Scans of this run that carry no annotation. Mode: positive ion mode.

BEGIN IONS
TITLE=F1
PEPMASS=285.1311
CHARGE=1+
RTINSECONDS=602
94.132 2
117.835 2
227.106 4
242.057 10
243.138 3
267.065 8
270.052 28
285.131 100
END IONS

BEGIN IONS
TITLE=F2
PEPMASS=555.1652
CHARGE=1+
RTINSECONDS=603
267.065 9
268.073 30
269.081 26
295.096 80
299.091 100
387.085 21
388.095 33
415.118 15
523.138 23
555.164 86
END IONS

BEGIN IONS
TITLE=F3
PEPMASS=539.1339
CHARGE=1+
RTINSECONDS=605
127.848 5
171.117 3
208.970 4
385.070 14
386.079 16
401.104 6
419.073 6
489.098 4
506.099 12
521.123 100
END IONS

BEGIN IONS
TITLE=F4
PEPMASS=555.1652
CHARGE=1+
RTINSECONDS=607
121.028 10
268.072 33
269.081 25
295.096 58
299.091 100
387.083 17
388.094 24
419.110 9
493.236 12
523.138 15
END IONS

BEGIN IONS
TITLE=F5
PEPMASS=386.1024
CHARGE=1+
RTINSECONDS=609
264.065 5
292.060 69
359.091 100
386.102 59
END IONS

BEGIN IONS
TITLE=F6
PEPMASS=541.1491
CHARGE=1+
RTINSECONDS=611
121.028 4
255.065 12
269.081 79
295.096 100
383.091 26
398.115 56
405.096 4
415.117 12
523.138 9
END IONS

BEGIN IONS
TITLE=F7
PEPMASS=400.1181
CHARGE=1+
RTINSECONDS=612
160.075 4
173.511 50
252.675 4
385.094 15
400.117 100
END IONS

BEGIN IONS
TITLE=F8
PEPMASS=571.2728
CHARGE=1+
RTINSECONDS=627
305.209 16
323.181 5
323.220 31
365.232 6
467.262 18
485.273 43
509.274 56
527.283 100
553.264 32
END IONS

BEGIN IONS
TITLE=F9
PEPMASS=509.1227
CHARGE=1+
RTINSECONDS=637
127.870 4
153.018 6
195.869 5
267.120 4
331.082 9
371.088 4
373.070 48
440.479 4
509.124 100
END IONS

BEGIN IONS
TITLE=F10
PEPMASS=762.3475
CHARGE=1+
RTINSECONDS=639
231.045 6
242.120 27
275.200 8
324.200 6
333.186 6
344.140 46
345.151 6
350.214 24
407.236 6
453.241 100
END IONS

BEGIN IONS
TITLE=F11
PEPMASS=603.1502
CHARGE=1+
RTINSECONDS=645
121.028 44
191.898 5
269.079 5
285.075 34
295.096 97
303.085 7
391.081 9
405.097 93
415.116 10
541.149 100
END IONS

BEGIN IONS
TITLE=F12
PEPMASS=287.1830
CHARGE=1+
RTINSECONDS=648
119.084 7
121.028 25
153.017 7
255.120 6
274.296 5
287.182 100
END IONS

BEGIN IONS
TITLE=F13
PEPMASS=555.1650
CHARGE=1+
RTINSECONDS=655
121.028 8
255.065 31
269.081 71
281.081 13
283.060 9
295.096 100
299.055 14
383.091 21
398.114 39
415.118 10
END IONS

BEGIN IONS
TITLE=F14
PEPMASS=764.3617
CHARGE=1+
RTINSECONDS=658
231.043 6
242.120 28
277.215 16
295.226 9
335.203 7
344.139 49
345.147 7
352.230 26
455.257 100
527.278 7
END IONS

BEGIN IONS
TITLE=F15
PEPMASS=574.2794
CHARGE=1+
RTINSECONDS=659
109.101 10
224.110 11
231.043 11
242.121 66
249.184 19
306.190 10
307.169 9
324.199 36
344.140 100
427.226 84
END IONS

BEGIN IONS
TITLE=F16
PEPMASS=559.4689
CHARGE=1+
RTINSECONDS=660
121.028 46
210.185 20
254.211 24
271.237 100
278.247 19
296.257 22
314.269 12
405.097 46
541.452 13
559.470 18
END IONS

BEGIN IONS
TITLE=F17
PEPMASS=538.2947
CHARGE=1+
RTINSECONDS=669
118.086 16
143.027 62
168.058 22
201.093 33
202.101 10
275.199 12
396.302 7
461.270 18
476.295 80
494.304 100
END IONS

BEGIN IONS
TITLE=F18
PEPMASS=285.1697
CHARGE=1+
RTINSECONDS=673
117.910 26
242.057 75
267.064 61
270.052 100
END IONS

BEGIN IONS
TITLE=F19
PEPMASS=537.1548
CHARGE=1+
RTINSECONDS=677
87.942 5
269.080 96
383.091 50
398.114 100
417.097 21
END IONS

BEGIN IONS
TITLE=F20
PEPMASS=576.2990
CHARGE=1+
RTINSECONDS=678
145.085 8
387.709 3
512.286 5
514.299 5
540.277 15
558.288 27
576.299 100
END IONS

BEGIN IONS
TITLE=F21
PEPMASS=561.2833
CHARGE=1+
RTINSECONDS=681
291.154 14
500.316 18
526.299 55
544.309 100
END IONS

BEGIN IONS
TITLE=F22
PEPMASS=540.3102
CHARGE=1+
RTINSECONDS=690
118.086 15
143.027 47
168.059 25
201.092 29
202.101 9
277.216 14
295.225 6
463.286 26
478.310 85
496.321 100
END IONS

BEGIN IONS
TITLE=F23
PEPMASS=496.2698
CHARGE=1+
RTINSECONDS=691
255.065 4
267.065 11
447.216 68
464.242 100
END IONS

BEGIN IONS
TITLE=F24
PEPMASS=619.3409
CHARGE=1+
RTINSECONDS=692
134.959 5
277.214 9
283.019 23
337.272 8
482.311 21
500.320 37
512.857 5
583.319 45
601.330 63
619.340 100
END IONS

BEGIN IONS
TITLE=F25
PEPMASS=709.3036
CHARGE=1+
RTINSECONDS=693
299.199 3
347.094 3
389.105 11
433.095 5
503.262 8
547.253 4
605.292 7
623.304 30
665.313 100
709.303 10
END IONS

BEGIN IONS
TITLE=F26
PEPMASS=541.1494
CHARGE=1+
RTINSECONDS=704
121.028 21
255.065 67
269.080 45
281.080 100
295.060 9
383.091 41
384.099 36
401.102 12
421.092 6
523.126 14
END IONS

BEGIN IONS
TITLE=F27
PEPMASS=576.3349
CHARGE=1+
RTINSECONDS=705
128.083 5
264.095 6
540.315 19
558.323 14
576.335 100
END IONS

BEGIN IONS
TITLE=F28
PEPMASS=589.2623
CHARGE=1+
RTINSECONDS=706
222.249 5
247.069 4
255.795 6
402.486 5
589.262 100
END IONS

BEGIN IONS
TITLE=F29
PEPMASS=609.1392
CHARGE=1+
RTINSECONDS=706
121.028 13
142.911 6
201.847 5
201.932 6
218.070 5
269.114 6
337.070 70
369.096 100
590.789 6
END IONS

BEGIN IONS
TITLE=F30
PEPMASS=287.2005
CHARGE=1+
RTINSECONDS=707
177.150 4
188.794 3
190.159 100
216.175 7
218.190 10
END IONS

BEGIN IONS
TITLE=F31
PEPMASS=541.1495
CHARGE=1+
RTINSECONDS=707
121.028 15
217.122 11
255.065 50
269.080 49
281.046 5
281.081 100
383.091 50
384.099 41
401.103 8
523.135 14
END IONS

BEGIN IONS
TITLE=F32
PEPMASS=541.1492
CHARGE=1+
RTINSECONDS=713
121.028 96
255.064 100
269.080 6
295.096 86
415.117 6
421.128 4
523.138 6
END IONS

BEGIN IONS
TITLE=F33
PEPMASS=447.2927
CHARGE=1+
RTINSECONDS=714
84.081 3
198.948 3
258.276 3
285.074 3
447.292 100
END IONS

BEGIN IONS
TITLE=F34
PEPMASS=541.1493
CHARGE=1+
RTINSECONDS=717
121.028 92
155.010 22
255.065 100
269.080 9
295.096 91
299.258 14
415.117 5
421.125 5
523.139 5
END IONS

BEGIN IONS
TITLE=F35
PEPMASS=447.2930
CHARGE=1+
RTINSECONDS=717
104.113 1
244.834 1
447.292 100
END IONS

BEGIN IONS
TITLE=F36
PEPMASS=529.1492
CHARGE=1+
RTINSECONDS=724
121.028 4
255.065 100
267.065 80
385.107 21
393.097 27
403.118 12
511.139 11
END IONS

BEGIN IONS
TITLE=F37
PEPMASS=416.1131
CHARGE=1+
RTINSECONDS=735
121.028 100
201.054 5
281.081 3
297.075 32
323.055 6
375.086 3
END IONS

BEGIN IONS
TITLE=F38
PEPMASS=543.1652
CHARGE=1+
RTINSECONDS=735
255.065 100
281.081 78
407.113 4
417.133 23
END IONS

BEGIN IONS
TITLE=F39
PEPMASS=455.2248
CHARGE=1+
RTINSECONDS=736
177.202 6
189.164 9
191.179 8
201.164 13
214.860 6
251.882 7
252.003 6
306.952 6
369.754 7
455.225 100
END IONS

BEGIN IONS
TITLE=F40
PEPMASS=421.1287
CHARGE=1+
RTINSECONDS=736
121.028 23
201.055 5
269.081 6
301.107 100
END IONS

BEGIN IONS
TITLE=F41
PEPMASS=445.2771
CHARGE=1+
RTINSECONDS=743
117.682 4
123.811 3
166.679 4
173.499 12
173.518 16
445.277 100
END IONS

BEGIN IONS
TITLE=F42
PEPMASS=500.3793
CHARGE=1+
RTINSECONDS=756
117.090 11
123.167 5
195.002 100
306.280 11
406.012 5
439.097 6
441.758 6
END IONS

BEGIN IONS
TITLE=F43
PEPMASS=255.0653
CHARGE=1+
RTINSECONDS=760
114.252 3
123.561 3
173.500 22
173.519 17
255.065 100
END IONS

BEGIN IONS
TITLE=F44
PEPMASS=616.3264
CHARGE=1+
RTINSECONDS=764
95.085 8
224.110 8
231.043 18
256.136 100
277.216 15
340.230 13
358.155 98
359.165 13
366.246 27
469.273 80
END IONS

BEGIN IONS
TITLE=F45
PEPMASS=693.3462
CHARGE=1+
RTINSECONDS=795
85.401 2
168.269 2
173.500 18
173.520 11
619.312 5
693.344 100
END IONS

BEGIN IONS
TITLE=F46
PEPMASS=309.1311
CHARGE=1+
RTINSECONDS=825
105.000 4
105.078 4
150.124 4
179.106 20
309.130 100
END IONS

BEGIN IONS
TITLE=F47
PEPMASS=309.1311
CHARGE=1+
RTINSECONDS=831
111.044 5
112.029 4
116.021 4
133.165 4
170.826 3
179.107 12
291.194 5
309.130 100
END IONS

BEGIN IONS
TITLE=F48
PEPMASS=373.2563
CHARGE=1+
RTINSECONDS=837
90.109 5
187.901 5
190.982 6
203.832 5
206.033 5
222.880 5
269.266 10
270.269 26
373.255 100
END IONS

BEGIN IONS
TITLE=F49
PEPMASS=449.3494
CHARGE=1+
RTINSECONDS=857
100.100 4
100.132 3
302.187 5
376.259 100
END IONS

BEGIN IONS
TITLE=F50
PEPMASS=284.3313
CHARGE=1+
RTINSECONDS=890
88.075 6
102.091 3
210.883 3
228.894 5
233.898 3
267.068 3
271.330 2
284.331 100
END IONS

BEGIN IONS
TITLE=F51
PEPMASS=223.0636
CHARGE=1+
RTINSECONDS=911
92.551 16
173.502 100
173.521 29
209.012 29
END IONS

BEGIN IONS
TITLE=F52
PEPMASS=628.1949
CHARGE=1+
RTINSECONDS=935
91.057 24
167.055 10
223.063 39
225.042 26
268.978 11
281.051 10
285.009 100
299.061 63
355.069 75
359.028 35
END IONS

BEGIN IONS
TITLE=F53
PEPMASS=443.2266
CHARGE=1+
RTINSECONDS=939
155.926 3
249.163 4
270.274 3
338.123 3
396.222 5
443.226 100
END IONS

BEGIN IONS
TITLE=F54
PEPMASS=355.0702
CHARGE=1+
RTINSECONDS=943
91.057 60
266.998 5
268.978 25
285.009 100
285.046 3
303.020 13
END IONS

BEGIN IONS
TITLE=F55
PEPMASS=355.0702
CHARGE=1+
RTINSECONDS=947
91.057 55
266.998 6
268.978 20
285.009 100
303.020 12
END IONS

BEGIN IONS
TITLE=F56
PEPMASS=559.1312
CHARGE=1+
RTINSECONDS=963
123.116 7
149.121 6
277.214 7
486.430 24
559.131 100
END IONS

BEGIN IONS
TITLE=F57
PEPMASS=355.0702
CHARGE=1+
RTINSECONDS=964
91.057 63
266.998 5
268.978 21
285.009 100
285.046 4
303.020 14
END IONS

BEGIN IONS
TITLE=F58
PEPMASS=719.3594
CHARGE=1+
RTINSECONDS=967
83.060 4
147.116 4
239.046 8
337.023 42
393.086 53
469.116 20
525.180 97
581.242 100
637.299 5
688.020 4
END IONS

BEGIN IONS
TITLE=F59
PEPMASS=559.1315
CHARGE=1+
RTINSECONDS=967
140.099 4
208.892 5
242.139 6
306.242 5
486.430 23
559.131 100
END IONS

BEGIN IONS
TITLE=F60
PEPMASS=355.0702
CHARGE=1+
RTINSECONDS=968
91.057 47
266.997 5
268.978 21
284.972 3
285.009 100
303.019 12
END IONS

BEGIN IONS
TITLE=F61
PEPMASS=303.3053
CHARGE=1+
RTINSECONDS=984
89.043 33
92.327 35
95.379 40
133.635 32
173.501 100
173.519 61
203.046 32
END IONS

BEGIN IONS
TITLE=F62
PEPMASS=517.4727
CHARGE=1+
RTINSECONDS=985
98.070 6
123.116 35
250.888 7
349.945 6
378.336 26
444.383 100
517.471 32
END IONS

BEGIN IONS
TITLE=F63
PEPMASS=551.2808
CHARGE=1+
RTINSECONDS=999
88.941 5
160.982 21
178.192 5
221.002 6
232.775 5
251.049 5
301.211 32
491.261 9
533.269 18
551.280 100
END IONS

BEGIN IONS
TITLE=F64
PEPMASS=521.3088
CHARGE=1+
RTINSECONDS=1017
104.106 39
162.149 7
184.073 100
197.250 5
337.273 33
END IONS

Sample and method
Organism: Sorghum bicolor
Mass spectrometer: Orbitrap Fusion
Study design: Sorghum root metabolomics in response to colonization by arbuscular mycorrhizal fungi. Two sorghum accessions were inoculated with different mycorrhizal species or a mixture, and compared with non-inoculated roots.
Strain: accession PI56
Material: root
Method: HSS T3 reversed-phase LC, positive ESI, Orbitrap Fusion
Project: Sorghum Root Metabolomics
